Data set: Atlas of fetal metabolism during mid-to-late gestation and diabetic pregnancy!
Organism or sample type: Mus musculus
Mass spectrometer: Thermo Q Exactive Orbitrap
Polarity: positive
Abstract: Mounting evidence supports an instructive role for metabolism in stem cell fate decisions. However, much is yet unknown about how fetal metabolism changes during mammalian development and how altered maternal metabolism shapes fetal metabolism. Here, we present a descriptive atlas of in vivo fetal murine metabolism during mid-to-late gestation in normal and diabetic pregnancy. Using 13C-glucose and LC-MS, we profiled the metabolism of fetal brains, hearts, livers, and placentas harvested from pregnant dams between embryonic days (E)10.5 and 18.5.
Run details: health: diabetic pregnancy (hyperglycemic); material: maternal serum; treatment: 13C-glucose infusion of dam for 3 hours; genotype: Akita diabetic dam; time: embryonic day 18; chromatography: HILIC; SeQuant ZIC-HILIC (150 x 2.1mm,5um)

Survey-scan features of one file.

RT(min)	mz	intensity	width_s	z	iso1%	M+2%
2.89	277.0630	5.4e4	44	-	-	-
2.89	189.1229	4.3e4	67	-	-	-
2.89	211.1433	4.2e4	60	-	-	-
2.89	263.1016	3.9e4	38	-	-	-
2.95	286.1022	1.9e5	48	-	-	-
2.95	109.0318	1.8e5	34	-	-	-
2.95	154.0609	8.8e4	66	-	-	-
2.95	123.0903	7.6e4	44	-	-	-
2.95	212.1028	5.4e4	31	-	-	-
2.95	192.2281	4.0e4	28	-	-	-
2.95	214.1068	2.7e4	32	-	-	-
2.95	140.0702	2.4e4	58	-	-	-
3.00	281.2940	2.9e5	51	-	-	-
3.00	113.0709	1.5e5	35	-	-	-
3.00	168.0651	1.1e5	44	-	-	-
3.00	168.1014	1.0e5	44	-	-	-
3.00	240.9993	2.6e4	41	-	-	-
3.00	164.0370	2.1e4	38	-	-	-
3.11	151.0610	1.9e5	47	-	-	-
3.11	283.1026	1.7e5	45	-	-	-
3.11	221.0145	3.6e4	41	-	-	-
3.11	244.1169	2.2e4	83	-	-	-
3.11	376.1851	1.8e4	29	-	-	-
3.11	354.2832	1.7e4	29	-	-	-
3.16	188.0700	1.7e5	38	-	-	-
3.16	224.0909	1.5e5	54	1	14	-
3.16	228.0622	1.2e5	32	-	-	-
3.16	244.0362	7.6e4	28	-	-	-
3.16	160.0752	7.6e4	45	-	-	-
3.16	212.0122	5.6e4	66	-	-	-
3.16	261.1200	4.3e4	64	-	-	-
3.16	219.1331	3.1e4	48	-	-	-
3.16	218.1207	2.7e4	51	-	-	-
3.16	136.0423	2.1e4	29	-	-	-
3.16	332.1842	1.6e4	70	-	-	-
3.21	150.1120	6.8e4	51	-	-	-
3.21	214.0466	6.1e4	35	-	-	-
3.21	134.0808	5.4e4	61	-	-	-
3.21	212.1744	4.7e4	35	-	-	-
3.21	165.0857	4.4e4	48	-	-	-
3.21	157.0967	3.9e4	70	-	-	-
3.21	102.0551	3.5e4	73	-	-	-
3.21	206.1129	2.9e4	32	-	-	-
3.21	250.0440	2.3e4	16	-	-	-
3.21	351.0155	2.3e4	13	-	-	-
3.26	192.0649	2.7e5	51	-	-	-
3.26	169.0602	1.4e5	54	-	-	-
3.26	309.1432	1.3e5	38	1	21	-
3.26	212.0586	7.3e4	26	-	-	-
3.26	128.0703	5.4e4	73	-	-	-
3.26	242.0991	4.1e4	35	-	-	-
3.26	251.1380	3.9e4	35	-	-	-
3.26	383.2160	3.8e4	114	-	-	-
3.26	342.2007	3.6e4	101	-	-	-
3.26	206.0482	3.0e4	45	-	-	-
3.26	113.0345	3.0e4	38	-	-	-
3.26	212.1152	2.9e4	26	-	-	-
3.26	136.0753	2.5e4	48	-	-	-
3.26	197.1280	2.3e4	32	-	-	-
3.26	219.0791	2.1e4	26	-	-	-
3.26	240.0351	1.9e4	26	-	-	-
3.26	166.0494	1.6e4	29	-	-	-
3.32	215.1382	1.4e5	60	1	12	-
3.32	245.1487	7.5e4	110	-	-	-
3.32	231.0833	3.6e4	32	-	-	-
3.32	192.1516	2.5e4	19	-	-	-
3.32	268.1031	2.3e4	45	-	-	-
3.32	189.0736	1.8e4	32	-	-	-
3.32	186.1063	1.5e4	38	-	-	-
3.37	219.0176	1.0e5	51	-	-	-
3.37	212.0859	6.0e4	76	-	-	-
3.37	254.1014	5.4e4	51	-	-	-
3.37	251.0764	3.8e4	32	-	-	-
3.37	88.0219	3.2e4	29	-	-	-
3.37	253.2629	3.0e4	42	-	-	-
3.37	276.1795	2.6e4	70	-	-	-
3.37	236.0441	2.1e4	32	-	-	-
3.37	275.1414	1.7e4	19	-	-	-
3.37	315.0787	1.6e4	32	-	-	-
3.37	173.0994	1.4e4	19	-	-	-
3.37	212.0777	1.4e4	29	-	-	-
3.42	431.0955	1.0e5	61	1	28	-
3.42	257.1120	9.6e4	48	-	-	-
3.42	212.1288	8.6e4	45	-	-	-
3.42	151.0861	8.0e4	32	-	-	-
3.42	237.1224	5.8e4	45	-	-	-
3.42	156.0415	5.4e4	22	-	-	-
3.42	339.0993	4.7e4	26	-	-	-
3.42	340.1013	4.6e4	45	1	27	-
3.42	234.1498	4.0e4	51	-	-	-
3.42	137.0454	3.3e4	58	-	-	-
3.42	228.2677	3.3e4	51	-	-	-
3.42	193.0682	3.2e4	45	-	-	-
3.42	620.3150	2.6e4	19	-	-	-
3.42	313.9820	2.1e4	13	-	-	-
3.42	208.0960	1.7e4	32	-	-	-
3.47	217.1175	1.8e5	58	-	-	-
3.47	258.1075	1.5e5	45	1	9	-
3.47	248.0690	9.0e4	22	-	-	-
3.47	124.0391	8.6e4	45	-	-	-
